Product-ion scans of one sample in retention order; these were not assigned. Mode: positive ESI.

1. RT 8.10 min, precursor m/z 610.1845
| m/z | rel. int. |
|---|---|
| 355.0696 | 100 |
| 239.0950 | 59 |
| 299.0614 | 54 |
| 285.0093 | 43 |
| 356.0706 | 34 |
| 167.0555 | 23 |
| 418.9952 | 20 |
| 149.0435 | 19 |
| 357.0683 | 19 |
| 300.0616 | 16 |
| 415.0381 | 13 |
| 240.0971 | 13 |
| 221.0839 | 13 |
| 286.0080 | 11 |

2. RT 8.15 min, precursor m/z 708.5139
| m/z | rel. int. |
|---|---|
| 551.3287 | 100 |
| 607.3923 | 80 |
| 663.4551 | 70 |
| 495.2685 | 43 |
| 608.4009 | 34 |
| 552.3362 | 34 |
| 664.4593 | 26 |
| 496.2750 | 17 |
| 609.3976 | 14 |
| 439.2041 | 12 |
| 196.9922 | 8 |
| 664.5172 | 8 |
| 197.0768 | 6 |
| 176.0639 | 5 |

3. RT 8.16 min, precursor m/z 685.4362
| m/z | rel. int. |
|---|---|
| 685.4359 | 100 |

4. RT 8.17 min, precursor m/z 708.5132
| m/z | rel. int. |
|---|---|
| 607.3917 | 100 |
| 551.3276 | 79 |
| 663.4521 | 74 |
| 495.2650 | 64 |
| 608.3924 | 49 |
| 496.2727 | 28 |
| 664.4543 | 28 |
| 552.3344 | 25 |
| 553.3381 | 15 |
| 609.3896 | 9 |
| 665.4498 | 9 |
| 439.2065 | 8 |
| 705.4955 | 8 |
| 440.2115 | 6 |

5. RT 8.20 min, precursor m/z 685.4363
| m/z | rel. int. |
|---|---|
| 685.4359 | 100 |

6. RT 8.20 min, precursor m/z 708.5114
| m/z | rel. int. |
|---|---|
| 607.3925 | 100 |
| 551.3280 | 92 |
| 495.2661 | 84 |
| 663.4504 | 58 |
| 608.3950 | 56 |
| 664.4578 | 39 |
| 552.3295 | 29 |
| 496.2705 | 17 |
| 439.2049 | 12 |
| 609.3949 | 10 |
| 665.4576 | 10 |
| 705.5107 | 5 |
| 497.2701 | 4 |
| 107.9662 | 4 |

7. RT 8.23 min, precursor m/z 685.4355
| m/z | rel. int. |
|---|---|
| 685.4357 | 100 |

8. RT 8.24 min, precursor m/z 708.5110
| m/z | rel. int. |
|---|---|
| 607.3929 | 100 |
| 551.3279 | 92 |
| 495.2663 | 76 |
| 663.4571 | 64 |
| 608.3963 | 48 |
| 664.4547 | 35 |
| 552.3317 | 32 |
| 496.2676 | 20 |
| 439.2017 | 9 |
| 609.3929 | 9 |
| 553.3358 | 7 |
| 705.5129 | 5 |
| 497.2687 | 5 |
| 705.3856 | 4 |

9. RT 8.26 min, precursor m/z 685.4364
| m/z | rel. int. |
|---|---|
| 685.4361 | 100 |

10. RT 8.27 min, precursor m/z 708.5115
| m/z | rel. int. |
|---|---|
| 551.3290 | 100 |
| 607.3914 | 84 |
| 663.4556 | 72 |
| 495.2680 | 58 |
| 608.3949 | 38 |
| 552.3327 | 27 |
| 664.4597 | 26 |
| 496.2678 | 22 |
| 439.2021 | 12 |
| 665.4589 | 6 |
| 497.2701 | 5 |
| 609.3976 | 5 |
| 553.3287 | 4 |
| 666.4667 | 4 |

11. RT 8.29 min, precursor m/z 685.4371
| m/z | rel. int. |
|---|---|
| 685.4373 | 100 |

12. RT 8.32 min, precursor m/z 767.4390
| m/z | rel. int. |
|---|---|
| 685.4376 | 100 |
| 686.4406 | 41 |
| 102.1276 | 25 |
| 687.4436 | 10 |

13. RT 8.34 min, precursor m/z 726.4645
| m/z | rel. int. |
|---|---|
| 685.4366 | 100 |
| 686.4401 | 47 |
| 687.4431 | 11 |

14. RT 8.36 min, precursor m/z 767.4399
| m/z | rel. int. |
|---|---|
| 685.4373 | 100 |
| 686.4397 | 40 |
| 102.1276 | 25 |
| 687.4436 | 10 |

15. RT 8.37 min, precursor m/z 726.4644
| m/z | rel. int. |
|---|---|
| 685.4369 | 100 |
| 686.4406 | 47 |
| 687.4440 | 11 |

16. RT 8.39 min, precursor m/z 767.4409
| m/z | rel. int. |
|---|---|
| 685.4383 | 100 |
| 686.4409 | 42 |
| 102.1276 | 23 |
| 687.4422 | 9 |

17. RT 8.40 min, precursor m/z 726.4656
| m/z | rel. int. |
|---|---|
| 685.4374 | 100 |
| 686.4410 | 47 |
| 687.4448 | 11 |

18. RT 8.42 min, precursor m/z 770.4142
| m/z | rel. int. |
|---|---|
| 685.4374 | 100 |
| 686.4391 | 49 |
| 687.4427 | 11 |

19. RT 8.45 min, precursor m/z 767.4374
| m/z | rel. int. |
|---|---|
| 685.4361 | 100 |
| 686.4421 | 49 |
| 102.1272 | 36 |
| 687.4445 | 8 |

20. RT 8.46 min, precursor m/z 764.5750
| m/z | rel. int. |
|---|---|
| 685.4374 | 100 |
| 102.1271 | 49 |
| 686.4391 | 35 |
| 687.4493 | 5 |
| 101.0695 | 5 |
| 103.1308 | 4 |
| 551.3308 | 4 |

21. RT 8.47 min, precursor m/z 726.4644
| m/z | rel. int. |
|---|---|
| 685.4359 | 100 |
| 686.4401 | 47 |
| 687.4441 | 10 |

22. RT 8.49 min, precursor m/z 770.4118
| m/z | rel. int. |
|---|---|
| 685.4367 | 100 |
| 686.4407 | 37 |
| 687.4417 | 11 |

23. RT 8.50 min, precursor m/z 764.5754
| m/z | rel. int. |
|---|---|
| 685.4354 | 100 |
| 102.1276 | 46 |
| 686.4399 | 30 |
| 687.4468 | 4 |

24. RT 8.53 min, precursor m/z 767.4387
| m/z | rel. int. |
|---|---|
| 685.4362 | 100 |
| 686.4371 | 43 |
| 102.1276 | 29 |
| 687.4390 | 9 |

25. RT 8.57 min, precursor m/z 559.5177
| m/z | rel. int. |
|---|---|
| 559.5168 | 100 |
| 557.4463 | 1 |
| 123.0419 | 1 |
| 557.5024 | 1 |
| 179.0710 | 1 |
| 237.1105 | 1 |
| 557.0097 | 1 |
| 104.9919 | 1 |

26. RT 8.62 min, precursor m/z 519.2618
| m/z | rel. int. |
|---|---|
| 519.2601 | 100 |
| 517.3743 | 10 |
| 176.0644 | 10 |
| 123.0405 | 5 |
| 237.1054 | 4 |
| 181.0817 | 4 |
| 437.1854 | 3 |
| 175.0326 | 3 |
| 403.2020 | 3 |
| 198.0657 | 3 |
| 416.9795 | 3 |

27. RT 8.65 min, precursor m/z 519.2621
| m/z | rel. int. |
|---|---|
| 519.2609 | 100 |
| 176.0667 | 8 |
| 123.0410 | 6 |
| 162.0507 | 5 |
| 517.3680 | 5 |
| 175.0389 | 4 |
| 367.2070 | 3 |

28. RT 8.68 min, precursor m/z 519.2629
| m/z | rel. int. |
|---|---|
| 519.2618 | 100 |
| 176.0654 | 8 |
| 517.3627 | 7 |
| 197.0847 | 3 |
| 237.1088 | 3 |
| 517.2596 | 3 |

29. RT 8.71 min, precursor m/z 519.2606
| m/z | rel. int. |
|---|---|
| 519.2621 | 100 |
| 176.0639 | 11 |
| 517.3686 | 8 |
| 123.0440 | 4 |
| 517.4451 | 4 |
| 138.0670 | 3 |
| 184.8890 | 3 |

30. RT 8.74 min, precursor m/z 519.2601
| m/z | rel. int. |
|---|---|
| 519.2605 | 100 |
| 176.0663 | 11 |
| 517.3803 | 9 |
| 295.1488 | 5 |
| 181.0823 | 4 |
| 179.0712 | 4 |
| 193.0838 | 4 |
| 197.0771 | 3 |

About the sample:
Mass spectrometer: impact HD
Run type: blank
Title: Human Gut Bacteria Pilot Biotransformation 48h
